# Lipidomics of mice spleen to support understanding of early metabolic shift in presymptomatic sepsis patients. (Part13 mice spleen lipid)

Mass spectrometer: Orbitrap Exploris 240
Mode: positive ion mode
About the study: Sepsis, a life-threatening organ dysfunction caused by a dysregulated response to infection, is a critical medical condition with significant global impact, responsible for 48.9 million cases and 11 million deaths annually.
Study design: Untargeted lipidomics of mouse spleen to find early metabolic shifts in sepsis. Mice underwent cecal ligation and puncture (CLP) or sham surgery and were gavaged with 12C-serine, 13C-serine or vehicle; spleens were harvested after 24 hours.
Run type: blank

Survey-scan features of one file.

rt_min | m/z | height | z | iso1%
14.88 | 885.716 | 4.9e4 | - | -
14.89 | 740.676 | 1.5e5 | - | -
14.89 | 712.645 | 1.5e5 | 1 | 46
14.89 | 705.544 | 9.3e4 | - | -
14.89 | 726.661 | 8.1e4 | - | -
14.89 | 413.266 | 5.4e4 | - | -
14.89 | 810.717 | 5.3e4 | - | -
14.89 | 579.362 | 4.7e4 | - | -
14.90 | 689.569 | 1.9e5 | 1 | 42
14.90 | 1022.305 | 1.5e5 | 1 | 83
14.90 | 878.818 | 1.5e5 | 1 | 85
14.90 | 1021.305 | 1.3e5 | - | -
14.90 | 734.532 | 6.3e4 | - | -
14.90 | 818.594 | 6.0e4 | - | -
14.90 | 920.558 | 5.3e4 | - | -
14.91 | 402.358 | 5.0e4 | - | -
14.91 | 257.197 | 4.7e4 | - | -
14.92 | 741.680 | 9.2e4 | - | -
14.92 | 865.529 | 8.6e4 | - | -
14.93 | 776.573 | 1.9e5 | - | -
14.93 | 424.363 | 1.7e5 | - | -
14.93 | 796.582 | 1.6e5 | - | -
14.93 | 681.845 | 1.1e5 | - | -
14.93 | 806.593 | 1.0e5 | - | -
14.93 | 483.409 | 1.0e5 | - | -
14.93 | 701.193 | 8.3e4 | - | -
14.93 | 950.803 | 7.8e4 | - | -
14.93 | 784.685 | 7.7e4 | - | -
14.93 | 825.606 | 7.6e4 | - | -
14.93 | 730.534 | 7.4e4 | - | -
14.93 | 716.520 | 7.2e4 | - | -
14.93 | 541.451 | 5.8e4 | - | -
14.94 | 616.463 | 2.2e5 | - | -
14.94 | 774.565 | 1.5e5 | - | -
14.94 | 643.485 | 1.4e5 | - | -
14.94 | 897.664 | 1.4e5 | - | -
14.94 | 835.614 | 1.3e5 | - | -
14.94 | 743.633 | 1.3e5 | - | -
14.94 | 779.248 | 1.1e5 | - | -
14.94 | 631.392 | 1.1e5 | - | -
